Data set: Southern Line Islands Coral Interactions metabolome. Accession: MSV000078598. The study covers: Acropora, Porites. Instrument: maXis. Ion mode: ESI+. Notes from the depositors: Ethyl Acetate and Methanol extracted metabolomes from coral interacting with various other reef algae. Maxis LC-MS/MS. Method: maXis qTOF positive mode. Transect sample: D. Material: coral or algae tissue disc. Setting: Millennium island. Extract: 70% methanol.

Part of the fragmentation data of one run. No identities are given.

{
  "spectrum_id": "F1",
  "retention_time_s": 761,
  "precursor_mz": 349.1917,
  "peakList": {"95.084": 54, "97.064": 62, "111.086": 49, "139.038": 50, "187.216": 86, "191.070": 49, "193.089": 52, "203.109": 54, "223.092": 48, "235.094": 100, "305.170": 61, "329.163": 52, "347.164": 85, "347.194": 82}
}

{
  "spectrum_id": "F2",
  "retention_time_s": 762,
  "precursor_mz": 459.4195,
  "peakList": {"109.108": 32, "123.042": 34, "148.056": 33, "154.056": 34, "249.178": 33, "313.138": 32, "373.233": 53, "393.213": 63, "401.299": 34, "443.345": 39, "457.295": 100, "457.333": 48, "457.415": 44, "459.424": 59}
}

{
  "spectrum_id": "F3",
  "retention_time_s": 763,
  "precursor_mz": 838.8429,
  "peakList": {"178.120": 10, "195.146": 10, "226.950": 36, "294.938": 10, "329.154": 10, "331.214": 11, "362.928": 47, "430.914": 100, "496.067": 13, "498.900": 22, "522.598": 19, "523.605": 14, "634.871": 14, "636.869": 15}
}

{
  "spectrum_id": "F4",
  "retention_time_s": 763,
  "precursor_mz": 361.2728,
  "peakList": {"90.976": 26, "113.068": 26, "119.091": 28, "121.098": 26, "123.042": 26, "158.964": 81, "178.990": 32, "247.167": 29, "291.161": 27, "314.205": 28, "341.369": 29, "359.211": 30, "359.256": 49, "361.275": 100}
}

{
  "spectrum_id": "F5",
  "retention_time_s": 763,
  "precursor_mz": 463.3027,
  "peakList": {"331.259": 8, "365.177": 13, "389.255": 9, "393.208": 13, "401.304": 8, "402.260": 8, "403.202": 9, "403.319": 12, "443.352": 8, "444.349": 12, "461.210": 9, "461.277": 20, "461.353": 27, "463.299": 100}
}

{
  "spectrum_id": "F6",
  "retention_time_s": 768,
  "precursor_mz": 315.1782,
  "peakList": {"97.064": 100, "106.062": 93, "111.053": 87, "123.116": 64, "161.132": 75, "171.032": 76, "173.118": 95, "205.085": 87, "219.198": 80, "247.096": 62, "255.142": 65, "255.203": 80, "257.095": 76, "270.159": 71}
}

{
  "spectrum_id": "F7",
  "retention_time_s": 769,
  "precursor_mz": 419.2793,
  "peakList": {"121.058": 49, "123.039": 49, "139.073": 38, "193.079": 60, "235.136": 36, "261.144": 36, "280.160": 37, "287.153": 40, "317.209": 35, "359.232": 77, "371.234": 63, "417.238": 64, "417.293": 100, "417.365": 62}
}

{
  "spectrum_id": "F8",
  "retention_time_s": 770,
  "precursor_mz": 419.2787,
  "peakList": {"190.084": 12, "193.083": 21, "208.138": 11, "244.087": 12, "277.182": 17, "293.126": 12, "301.163": 12, "317.199": 20, "373.260": 13, "417.219": 27, "417.253": 30, "417.292": 30, "417.364": 23, "419.274": 100}
}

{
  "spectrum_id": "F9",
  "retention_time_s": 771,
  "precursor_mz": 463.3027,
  "peakList": {"242.240": 33, "293.180": 23, "373.232": 32, "375.279": 29, "389.239": 25, "399.296": 22, "405.227": 30, "443.349": 32, "444.340": 22, "460.790": 22, "461.245": 44, "461.276": 83, "461.347": 40, "461.355": 100}
}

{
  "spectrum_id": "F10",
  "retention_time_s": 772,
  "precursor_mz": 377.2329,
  "peakList": {"106.930": 28, "124.089": 29, "152.066": 29, "153.047": 29, "171.112": 29, "187.093": 32, "231.137": 31, "249.179": 36, "291.165": 33, "307.192": 28, "321.132": 35, "374.225": 33, "375.217": 100, "375.250": 79}
}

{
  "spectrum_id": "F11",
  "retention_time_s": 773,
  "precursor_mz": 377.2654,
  "peakList": {"150.073": 55, "160.108": 47, "166.952": 47, "221.097": 49, "231.123": 49, "237.111": 48, "261.145": 49, "307.211": 51, "317.178": 48, "318.171": 74, "319.185": 54, "359.258": 58, "362.158": 51, "375.243": 100}
}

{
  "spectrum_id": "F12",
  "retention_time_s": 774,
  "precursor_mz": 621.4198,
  "peakList": {"158.963": 31, "216.921": 29, "226.954": 17, "227.960": 19, "282.318": 27, "293.139": 25, "309.168": 18, "464.289": 17, "506.588": 17, "508.546": 80, "520.582": 20, "619.390": 36, "619.487": 22, "621.421": 100}
}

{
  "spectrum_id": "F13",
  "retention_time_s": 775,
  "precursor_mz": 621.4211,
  "peakList": {"108.086": 14, "187.129": 15, "226.953": 37, "282.317": 41, "406.169": 14, "508.546": 34, "509.556": 17, "518.281": 15, "520.586": 31, "538.580": 14, "606.644": 22, "619.399": 14, "619.490": 19, "621.426": 100}
}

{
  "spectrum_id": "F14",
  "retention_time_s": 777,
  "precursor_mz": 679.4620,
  "peakList": {"183.060": 43, "270.975": 100, "294.135": 37, "380.703": 40, "411.201": 46, "551.322": 70, "552.291": 50, "607.385": 66, "608.389": 37, "663.454": 42, "676.421": 64, "677.362": 61, "677.395": 76, "677.449": 38}
}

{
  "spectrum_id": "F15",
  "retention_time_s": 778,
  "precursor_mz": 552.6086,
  "peakList": {"130.157": 27, "216.921": 36, "226.251": 30, "251.134": 24, "254.283": 87, "255.292": 27, "282.311": 100, "464.518": 50, "465.520": 27, "492.563": 28, "508.540": 29, "550.406": 27, "550.618": 51, "552.609": 31}
}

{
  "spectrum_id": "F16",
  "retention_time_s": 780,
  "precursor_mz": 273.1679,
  "peakList": {"149.134": 68, "155.084": 14, "159.095": 26, "168.088": 58, "169.977": 70, "176.136": 63, "209.150": 51, "213.158": 39, "217.108": 100, "226.163": 61, "271.191": 65}
}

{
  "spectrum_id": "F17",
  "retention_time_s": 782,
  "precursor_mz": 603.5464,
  "peakList": {"158.964": 32, "226.946": 36, "266.981": 20, "277.171": 22, "417.332": 18, "421.171": 20, "520.576": 21, "600.530": 26, "601.408": 21, "601.419": 22, "601.463": 50, "601.532": 45, "601.576": 20, "603.540": 100}
}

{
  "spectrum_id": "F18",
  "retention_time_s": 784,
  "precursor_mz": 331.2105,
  "peakList": {"105.055": 10, "107.082": 9, "119.009": 13, "119.081": 11, "148.116": 8, "234.118": 8, "240.267": 9, "251.129": 8, "252.766": 8, "271.160": 8, "295.730": 10, "315.180": 8, "329.151": 8, "331.210": 100}
}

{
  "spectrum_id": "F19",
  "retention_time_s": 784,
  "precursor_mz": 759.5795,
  "peakList": {"226.953": 67, "294.933": 32, "315.176": 27, "354.892": 34, "362.921": 56, "420.866": 27, "522.604": 47, "523.592": 35, "755.682": 31, "757.475": 27, "757.508": 57, "757.634": 29, "757.683": 43, "759.579": 100}
}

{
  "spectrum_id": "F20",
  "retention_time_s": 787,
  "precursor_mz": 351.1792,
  "peakList": {"121.057": 43, "181.090": 43, "185.120": 38, "197.109": 36, "210.932": 42, "212.104": 38, "216.041": 37, "217.078": 36, "221.105": 35, "241.045": 38, "261.182": 36, "295.152": 42, "333.197": 57, "349.182": 100}
}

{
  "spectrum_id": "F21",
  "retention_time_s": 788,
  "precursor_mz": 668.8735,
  "peakList": {"130.159": 19, "158.963": 31, "226.951": 100, "227.955": 30, "270.987": 19, "277.851": 25, "362.930": 40, "373.240": 19, "375.277": 22, "430.916": 28, "498.190": 19, "532.277": 20, "634.884": 26, "640.881": 23}
}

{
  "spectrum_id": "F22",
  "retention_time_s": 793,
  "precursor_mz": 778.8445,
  "peakList": {"153.169": 35, "226.955": 100, "227.089": 29, "258.898": 29, "269.133": 30, "327.202": 29, "405.250": 35, "430.915": 52, "504.850": 28, "508.856": 33, "508.897": 34, "522.610": 31, "576.860": 37, "642.824": 33}
}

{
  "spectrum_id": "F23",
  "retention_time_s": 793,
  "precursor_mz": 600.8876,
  "peakList": {"115.082": 31, "117.089": 29, "158.964": 35, "173.095": 33, "226.952": 100, "288.923": 38, "291.152": 28, "293.136": 29, "361.200": 28, "377.266": 28, "413.052": 28, "418.849": 25, "490.844": 28, "571.302": 28}
}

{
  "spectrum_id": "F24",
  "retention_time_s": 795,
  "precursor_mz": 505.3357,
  "peakList": {"179.039": 32, "224.928": 31, "228.934": 32, "247.130": 29, "249.109": 28, "289.145": 29, "346.175": 34, "372.817": 30, "437.270": 32, "485.355": 31, "498.105": 35, "503.255": 37, "503.331": 67, "505.329": 100}
}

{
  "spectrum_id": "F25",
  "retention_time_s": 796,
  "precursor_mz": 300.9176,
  "peakList": {"120.080": 43, "144.909": 65, "146.992": 43, "160.919": 44, "171.112": 47, "194.882": 56, "214.916": 100, "218.909": 44, "234.922": 53, "238.188": 43, "246.867": 45, "247.148": 51, "258.064": 48, "282.906": 65}
}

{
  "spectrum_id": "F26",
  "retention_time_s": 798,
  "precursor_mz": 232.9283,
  "peakList": {"106.944": 24, "112.923": 25, "125.004": 30, "133.927": 22, "140.917": 56, "150.104": 22, "158.926": 100, "162.953": 29, "168.916": 23, "172.934": 27, "176.942": 23, "181.921": 25, "217.101": 23, "229.949": 27}
}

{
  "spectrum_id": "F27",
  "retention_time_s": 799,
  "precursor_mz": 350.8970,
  "peakList": {"195.099": 38, "197.119": 42, "214.918": 42, "220.939": 55, "228.054": 48, "246.898": 41, "249.099": 38, "268.183": 43, "281.883": 50, "293.134": 55, "295.143": 41, "300.921": 41, "349.157": 54, "349.198": 100}
}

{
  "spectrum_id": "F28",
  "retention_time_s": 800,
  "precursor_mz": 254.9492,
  "peakList": {"119.046": 30, "124.042": 26, "128.965": 26, "135.082": 33, "140.918": 56, "142.016": 27, "145.058": 30, "153.185": 28, "158.926": 100, "162.920": 39, "178.897": 28, "181.082": 28, "191.061": 29, "226.953": 29}
}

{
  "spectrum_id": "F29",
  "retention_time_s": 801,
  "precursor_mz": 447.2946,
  "peakList": {"107.087": 26, "123.042": 25, "165.095": 28, "167.144": 30, "198.935": 23, "243.098": 27, "270.136": 33, "298.056": 25, "306.823": 27, "332.362": 42, "391.275": 23, "405.210": 23, "445.321": 26, "447.296": 100}
}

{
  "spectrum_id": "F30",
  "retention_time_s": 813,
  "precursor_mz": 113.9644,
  "peakList": {"74.419": 96, "105.944": 100}
}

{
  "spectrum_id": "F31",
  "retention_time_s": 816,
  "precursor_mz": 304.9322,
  "peakList": {"131.091": 78, "143.956": 78, "179.055": 80, "193.083": 73, "225.890": 77, "238.945": 87, "245.123": 78, "253.884": 70, "256.201": 67, "258.913": 77, "263.911": 88, "266.254": 83, "270.915": 100, "299.873": 72}
}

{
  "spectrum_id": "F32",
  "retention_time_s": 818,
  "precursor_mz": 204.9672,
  "peakList": {"100.931": 52, "115.965": 44, "117.935": 100, "120.952": 51, "124.986": 43, "126.970": 54, "135.945": 44, "142.971": 42, "143.999": 42, "144.989": 51, "145.945": 47, "146.932": 52, "166.964": 40, "186.106": 49}
}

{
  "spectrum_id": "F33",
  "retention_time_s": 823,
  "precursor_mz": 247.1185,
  "peakList": {"117.931": 37, "135.051": 100, "138.970": 40, "144.929": 43, "147.911": 63, "157.122": 48, "160.905": 39, "167.915": 49, "184.973": 35, "185.931": 76, "205.861": 43, "208.910": 39, "209.959": 42, "212.928": 36}
}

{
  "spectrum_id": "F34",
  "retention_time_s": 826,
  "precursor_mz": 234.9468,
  "peakList": {"111.044": 22, "113.958": 22, "123.036": 26, "136.920": 100, "150.960": 24, "154.909": 23, "156.071": 35, "170.962": 27, "173.930": 29, "177.914": 23, "183.913": 22, "202.941": 36, "207.996": 26, "217.932": 26}
}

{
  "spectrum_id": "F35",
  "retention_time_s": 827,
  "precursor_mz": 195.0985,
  "peakList": {"48.965": 36, "105.082": 34, "116.933": 54, "120.948": 14, "128.962": 28, "134.945": 44, "135.927": 32, "136.969": 43, "138.954": 100, "156.962": 55, "156.985": 54, "174.976": 74, "179.007": 47}
}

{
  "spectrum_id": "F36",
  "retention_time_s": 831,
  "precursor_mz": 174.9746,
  "peakList": {"63.906": 37, "107.006": 34, "120.961": 44, "121.947": 41, "124.993": 32, "126.107": 5, "138.958": 42, "140.953": 32, "156.962": 100, "165.906": 34, "168.061": 30}
}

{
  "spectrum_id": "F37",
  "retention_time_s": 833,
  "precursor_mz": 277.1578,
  "peakList": {"132.015": 24, "134.957": 29, "155.922": 25, "165.901": 58, "167.917": 40, "175.095": 30, "178.915": 24, "180.945": 47, "193.102": 24, "194.057": 28, "194.926": 27, "200.881": 25, "201.044": 24, "234.952": 100}
}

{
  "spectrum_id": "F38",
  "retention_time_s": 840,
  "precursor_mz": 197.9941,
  "peakList": {"98.108": 27, "116.974": 28, "120.955": 31, "122.947": 100, "123.960": 34, "138.955": 29, "140.961": 26, "143.963": 33, "156.971": 38, "158.965": 31, "174.974": 25, "174.981": 55, "176.983": 38, "192.978": 59}
}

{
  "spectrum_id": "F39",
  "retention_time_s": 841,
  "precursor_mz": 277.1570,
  "peakList": {"117.963": 53, "138.962": 46, "164.919": 53, "167.967": 47, "174.922": 53, "183.917": 100, "198.934": 50, "200.943": 56, "217.936": 46, "220.104": 54, "236.960": 80, "238.885": 48, "246.947": 55, "247.927": 65}
}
